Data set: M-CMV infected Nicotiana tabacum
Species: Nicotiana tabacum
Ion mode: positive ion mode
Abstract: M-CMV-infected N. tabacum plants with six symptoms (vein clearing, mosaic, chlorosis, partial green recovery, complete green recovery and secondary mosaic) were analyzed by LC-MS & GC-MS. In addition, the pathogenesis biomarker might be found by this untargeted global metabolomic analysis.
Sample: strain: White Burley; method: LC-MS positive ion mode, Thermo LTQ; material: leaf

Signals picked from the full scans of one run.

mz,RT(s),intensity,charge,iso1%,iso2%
303.3,113,3.0e4,-,-,-
144.1,113,2.0e4,-,-,-
745.6,113,1.6e4,-,-,-
295.2,113,3.4e4,-,-,-
382.4,113,2.2e4,-,-,-
481.5,113,1.8e4,1,26,-
308.1,113,1.7e4,-,-,-
457.3,113,1.3e4,-,-,-
249.1,113,1.3e4,-,-,-
452.1,114,5.7e4,1,16,-
302.2,114,5.7e4,-,-,-
451.2,114,4.1e4,-,-,-
435.0,114,2.8e4,-,-,-
258.1,114,1.8e4,-,-,-
368.1,114,1.3e4,-,-,-
305.1,114,2.7e4,-,-,-
257.2,114,2.4e4,-,-,-
445.2,114,1.8e4,-,-,-
367.2,114,1.7e4,-,-,-
450.1,114,1.7e4,-,-,-
255.3,114,1.7e4,-,-,-
459.7,114,1.5e4,-,-,-
446.3,114,1.4e4,-,-,-
434.1,114,1.3e4,-,-,-
485.6,114,4.5e4,1,25,-
247.1,114,2.7e4,-,-,-
342.2,114,2.6e4,-,-,-
245.1,114,2.0e4,-,-,-
365.3,114,1.5e4,-,-,-
341.2,114,1.5e4,-,-,-
339.1,115,5.8e4,-,-,-
170.3,115,5.0e4,-,-,-
338.1,115,4.4e4,-,-,-
337.1,115,3.8e4,-,-,-
336.2,115,3.3e4,-,-,-
273.3,115,2.9e4,-,-,-
627.6,115,2.1e4,-,-,-
353.1,115,1.3e4,-,-,-
297.0,116,2.4e4,-,-,-
330.1,116,1.9e4,-,-,-
352.6,116,1.8e4,-,-,-
430.1,116,1.3e4,-,-,-
225.1,116,7.2e4,-,-,-
432.2,116,2.6e4,-,-,-
226.1,116,2.3e4,-,-,-
289.2,116,1.6e4,-,-,-
249.0,116,1.4e4,-,-,-
100.0,117,6.0e4,-,-,-
284.1,117,3.9e4,-,-,-
270.1,117,3.1e4,-,-,-
227.1,117,1.4e4,-,-,-
275.3,117,1.3e4,-,-,-
250.2,118,2.9e4,-,-,-
449.4,118,2.2e4,-,-,-
233.1,118,1.5e4,-,-,-
176.0,118,4.9e4,-,-,-
237.1,118,4.8e4,-,-,-
361.4,118,1.6e4,-,-,-
246.2,119,4.4e4,-,-,-
138.0,119,3.4e4,-,-,-
361.2,119,2.1e4,1,38,-
261.1,119,1.4e4,-,-,-
309.2,119,1.8e4,-,-,-
236.0,119,1.7e4,-,-,-
350.2,119,1.3e4,-,-,-
294.2,119,1.3e4,-,-,-
206.0,120,4.5e4,-,-,-
105.2,120,3.8e4,-,-,-
266.0,120,2.6e4,-,-,-
242.3,120,2.4e4,-,-,-
228.1,120,1.8e4,-,-,-
399.3,120,1.7e4,-,-,-
311.2,120,1.3e4,-,-,-
260.1,120,4.8e4,1,21,-
153.8,120,4.5e4,-,-,-
194.2,120,4.3e4,-,-,-
342.1,120,1.8e4,-,-,-
256.0,120,1.8e4,-,-,-
265.3,120,1.6e4,-,-,-
274.1,120,1.6e4,-,-,-
408.2,120,1.6e4,-,-,-
290.2,120,1.4e4,-,-,-
182.0,121,4.1e4,-,-,-
257.1,121,2.0e4,-,-,-
385.0,121,1.5e4,-,-,-
353.2,121,2.1e4,-,-,-
347.4,122,3.5e4,-,-,-
473.2,122,1.5e4,-,-,-
217.1,122,3.8e4,-,-,-
226.1,122,2.5e4,-,-,-
222.1,123,4.0e4,-,-,-
200.1,123,2.6e4,-,-,-
179.2,123,2.3e4,-,-,-
247.1,123,1.5e4,-,-,-
239.0,123,1.9e4,-,-,-
188.0,123,3.1e4,-,-,-
449.3,123,2.5e4,1,20,-
248.1,123,1.4e4,-,-,-
268.2,123,1.3e4,-,-,-
233.2,124,2.8e4,-,-,-
